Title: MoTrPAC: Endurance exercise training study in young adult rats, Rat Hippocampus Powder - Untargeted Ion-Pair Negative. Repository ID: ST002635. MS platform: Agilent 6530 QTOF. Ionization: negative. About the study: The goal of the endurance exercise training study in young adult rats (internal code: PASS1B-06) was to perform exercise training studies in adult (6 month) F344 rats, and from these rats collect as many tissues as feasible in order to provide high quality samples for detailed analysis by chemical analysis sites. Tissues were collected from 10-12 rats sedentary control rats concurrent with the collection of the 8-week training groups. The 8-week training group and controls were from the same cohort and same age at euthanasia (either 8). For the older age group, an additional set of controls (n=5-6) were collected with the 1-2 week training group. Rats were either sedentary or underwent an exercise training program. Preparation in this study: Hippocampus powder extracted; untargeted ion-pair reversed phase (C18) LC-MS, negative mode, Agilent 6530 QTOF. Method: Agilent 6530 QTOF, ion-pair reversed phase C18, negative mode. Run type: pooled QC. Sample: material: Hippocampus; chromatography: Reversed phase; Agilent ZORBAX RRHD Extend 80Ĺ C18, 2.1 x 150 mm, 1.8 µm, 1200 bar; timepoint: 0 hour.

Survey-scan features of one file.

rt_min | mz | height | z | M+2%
14.60 | 1058.031 | 1.4e3 | - | -
14.60 | 1186.057 | 1.3e3 | - | -
14.60 | 143.991 | 1.2e3 | - | -
14.60 | 1078.024 | 1.2e3 | - | -
14.60 | 950.017 | 1.2e3 | - | -
14.60 | 937.406 | 1.1e3 | - | -
14.60 | 565.333 | 1.1e3 | - | -
14.60 | 1105.029 | 1.1e3 | - | -
14.60 | 469.277 | 1.0e3 | - | -
14.60 | 688.224 | 1.0e3 | - | -
14.60 | 992.013 | 9.7e2 | - | -
14.60 | 990.018 | 8.9e2 | - | -
14.62 | 1070.211 | 2.4e3 | - | -
14.62 | 573.313 | 2.0e3 | - | -
14.62 | 767.450 | 1.8e3 | - | -
14.62 | 543.367 | 1.7e3 | - | -
14.62 | 737.056 | 1.6e3 | - | -
14.62 | 1178.054 | 1.6e3 | - | -
14.62 | 602.335 | 1.4e3 | - | -
14.62 | 754.522 | 1.4e3 | - | -
14.62 | 1140.033 | 1.4e3 | - | -
14.62 | 1082.028 | 1.4e3 | - | -
14.62 | 1120.043 | 1.3e3 | - | -
14.62 | 1116.042 | 1.3e3 | - | -
14.62 | 491.320 | 1.2e3 | - | -
14.62 | 940.017 | 1.1e3 | - | -
14.62 | 515.296 | 1.0e3 | - | -
14.62 | 323.171 | 9.9e2 | - | -
14.62 | 1114.054 | 9.5e2 | - | -
14.64 | 227.201 | 3.5e3 | - | -
14.64 | 130.944 | 2.1e3 | - | -
14.64 | 1090.026 | 1.5e3 | - | -
14.64 | 1034.011 | 1.4e3 | - | -
14.64 | 1096.030 | 1.3e3 | - | -
14.64 | 1128.033 | 1.1e3 | - | -
14.64 | 1134.032 | 1.1e3 | - | -
14.64 | 1051.023 | 9.4e2 | - | -
14.65 | 900.056 | 3.0e3 | 1 | -
14.65 | 518.270 | 2.7e3 | 1 | -
14.65 | 557.429 | 2.4e3 | - | -
14.65 | 475.174 | 2.1e3 | - | -
14.65 | 746.474 | 1.8e3 | - | -
14.65 | 1182.038 | 1.4e3 | 1 | -
14.65 | 822.034 | 1.2e3 | - | -
14.65 | 1131.037 | 1.2e3 | - | -
14.65 | 554.455 | 1.1e3 | - | -
14.65 | 551.322 | 1.1e3 | - | -
14.65 | 571.855 | 1.0e3 | - | -
14.65 | 1074.022 | 1.0e3 | - | -
14.65 | 560.153 | 1.0e3 | - | -
14.65 | 1022.383 | 9.3e2 | - | -
14.65 | 1101.035 | 9.0e2 | - | -
14.67 | 730.303 | 4.0e3 | 1 | -
14.67 | 815.280 | 3.8e3 | 1 | 25
14.67 | 906.011 | 3.7e3 | 1 | -
14.67 | 734.411 | 3.3e3 | 1 | -
14.67 | 900.259 | 2.8e3 | 1 | -
14.67 | 954.450 | 2.6e3 | 1 | -
14.67 | 902.426 | 2.1e3 | - | -
14.67 | 501.343 | 2.1e3 | - | -
14.67 | 1160.950 | 2.1e3 | - | -
14.67 | 824.558 | 2.1e3 | - | -
14.67 | 506.202 | 2.0e3 | - | -
14.67 | 353.201 | 1.8e3 | - | -
14.67 | 1155.189 | 1.6e3 | 1 | -
14.67 | 880.444 | 1.6e3 | - | -
14.67 | 685.429 | 1.4e3 | - | -
14.67 | 1084.037 | 1.3e3 | - | -
14.67 | 1044.025 | 1.2e3 | - | -
14.67 | 1196.039 | 1.1e3 | - | -
14.67 | 607.377 | 9.5e2 | - | -
14.67 | 1111.026 | 9.5e2 | - | -
14.67 | 998.004 | 8.7e2 | - | -
14.69 | 1088.032 | 1.3e3 | - | -
14.69 | 557.177 | 1.1e3 | - | -
14.69 | 578.378 | 1.0e3 | - | -
14.69 | 1193.042 | 1.0e3 | - | -
14.69 | 587.329 | 9.9e2 | - | -
14.70 | 397.226 | 2.1e3 | - | -
14.70 | 482.127 | 2.1e3 | - | -
14.70 | 725.288 | 1.7e3 | - | -
14.70 | 597.306 | 1.4e3 | - | -
14.70 | 868.566 | 1.3e3 | 1 | -
14.70 | 401.898 | 1.1e3 | - | -
14.70 | 1188.039 | 9.9e2 | - | -
14.72 | 1038.424 | 3.5e3 | 1 | -
14.72 | 728.266 | 3.4e3 | - | -
14.72 | 667.625 | 1.8e3 | - | -
14.72 | 1123.399 | 1.8e3 | 1 | -
14.72 | 529.293 | 1.6e3 | - | -
14.72 | 871.248 | 1.5e3 | - | -
14.72 | 787.612 | 1.2e3 | - | -
14.72 | 465.309 | 1.2e3 | - | -
14.72 | 956.221 | 1.0e3 | - | -
14.72 | 472.341 | 9.8e2 | - | -
14.72 | 633.280 | 9.3e2 | - | -
14.72 | 580.342 | 8.7e2 | - | -
14.74 | 1044.176 | 4.2e3 | 1 | -
14.74 | 783.295 | 3.8e3 | 1 | -
14.74 | 786.269 | 3.8e3 | 1 | -
14.74 | 1129.154 | 3.1e3 | 1 | -
14.74 | 730.621 | 2.8e3 | - | -
14.74 | 441.253 | 1.5e3 | - | -
14.74 | 727.642 | 1.5e3 | 1 | -
14.74 | 868.271 | 1.4e3 | - | -
14.74 | 865.296 | 1.1e3 | - | -
14.74 | 634.321 | 9.3e2 | - | -
14.75 | 914.072 | 3.1e3 | - | -
14.75 | 494.333 | 3.1e3 | 1 | -
14.75 | 672.253 | 2.5e3 | - | -
14.75 | 491.326 | 1.6e3 | - | -
14.75 | 1100.111 | 1.5e3 | - | -
14.75 | 1138.660 | 1.3e3 | - | -
14.75 | 811.599 | 1.2e3 | - | -
14.75 | 475.332 | 1.0e3 | - | -
14.75 | 485.279 | 9.9e2 | - | -
14.75 | 732.623 | 8.9e2 | - | -
14.77 | 1050.605 | 3.8e3 | 1 | 27
14.77 | 496.313 | 3.5e3 | 1 | -
14.77 | 1003.605 | 3.3e3 | 1 | -
14.77 | 845.184 | 2.8e3 | 1 | -
14.77 | 533.287 | 2.4e3 | - | -
14.77 | 930.160 | 2.1e3 | - | -
14.77 | 822.611 | 2.1e3 | 1 | -
14.77 | 1137.542 | 2.0e3 | - | -
14.77 | 493.339 | 1.9e3 | - | -
14.77 | 1094.633 | 1.8e3 | 1 | -
14.77 | 1047.632 | 1.7e3 | 1 | -
14.77 | 1091.656 | 1.5e3 | 1 | -
14.77 | 1015.137 | 1.3e3 | - | -
14.77 | 132.924 | 1.1e3 | - | -
14.77 | 867.447 | 1.0e3 | - | -
14.79 | 522.303 | 3.9e3 | 1 | -
14.79 | 393.261 | 3.9e3 | - | -
14.79 | 253.218 | 2.9e3 | - | -
14.79 | 830.477 | 2.7e3 | - | -
14.79 | 570.327 | 2.7e3 | - | -
14.79 | 557.283 | 2.2e3 | - | -
14.79 | 967.464 | 2.0e3 | - | -
14.79 | 489.365 | 2.0e3 | - | -
14.79 | 963.607 | 1.9e3 | - | -
14.79 | 725.229 | 1.7e3 | - | -
14.79 | 632.280 | 1.6e3 | - | -
14.79 | 629.248 | 1.2e3 | - | -
14.79 | 786.445 | 1.1e3 | - | -
14.79 | 695.423 | 1.1e3 | - | -
14.79 | 1132.025 | 9.5e2 | - | -
14.79 | 1052.442 | 9.2e2 | - | -
14.79 | 659.345 | 9.2e2 | - | -
14.80 | 783.475 | 4.2e3 | 1 | -
14.80 | 875.556 | 3.8e3 | - | -
14.80 | 919.580 | 3.8e3 | - | -
14.80 | 878.534 | 3.1e3 | - | -
14.80 | 410.237 | 3.1e3 | - | -
14.80 | 922.560 | 3.0e3 | - | -
14.80 | 739.448 | 2.6e3 | 1 | -
14.80 | 616.253 | 2.5e3 | - | -
14.80 | 872.450 | 2.4e3 | - | -
14.80 | 966.586 | 2.3e3 | - | -
14.80 | 894.460 | 2.0e3 | 1 | -
14.80 | 1010.611 | 1.5e3 | - | -
14.80 | 496.142 | 1.4e3 | - | -
14.80 | 613.277 | 1.3e3 | - | -
14.80 | 877.562 | 1.0e3 | - | -
14.80 | 788.614 | 9.1e2 | - | -
14.84 | 743.425 | 4.2e3 | - | -
14.84 | 591.349 | 3.5e3 | - | -
14.84 | 507.236 | 3.3e3 | - | -
14.84 | 730.566 | 3.1e3 | 1 | -
14.84 | 570.288 | 2.9e3 | - | -
14.84 | 699.402 | 2.5e3 | - | -
14.84 | 673.308 | 2.1e3 | - | -
14.84 | 554.261 | 1.9e3 | - | -
14.84 | 492.128 | 1.7e3 | - | -
14.84 | 848.388 | 1.6e3 | - | -
14.84 | 493.302 | 1.6e3 | - | -
14.84 | 758.280 | 1.3e3 | - | -
14.84 | 787.553 | 1.2e3 | 1 | -
14.84 | 571.154 | 1.0e3 | - | -
14.85 | 557.384 | 4.0e3 | 1 | -
14.85 | 407.188 | 3.8e3 | - | -
14.85 | 983.998 | 3.7e3 | - | -
14.85 | 552.331 | 3.4e3 | - | -
14.85 | 411.165 | 3.4e3 | - | -
14.85 | 851.471 | 2.3e3 | - | -
14.85 | 607.326 | 2.2e3 | - | -
14.85 | 669.295 | 2.1e3 | - | -
14.85 | 882.616 | 1.4e3 | - | -
14.87 | 665.046 | 3.9e3 | - | -
14.87 | 928.020 | 3.3e3 | - | -
14.87 | 750.016 | 3.1e3 | 1 | -
14.87 | 869.459 | 2.7e3 | - | -
14.87 | 834.988 | 2.4e3 | - | -
14.87 | 826.408 | 2.3e3 | - | -
14.87 | 919.960 | 2.3e3 | - | -
14.87 | 533.249 | 2.2e3 | - | -
14.87 | 721.361 | 1.9e3 | - | -
14.87 | 489.153 | 1.8e3 | - | -
14.87 | 470.227 | 1.7e3 | - | -
14.87 | 1004.932 | 1.6e3 | - | -
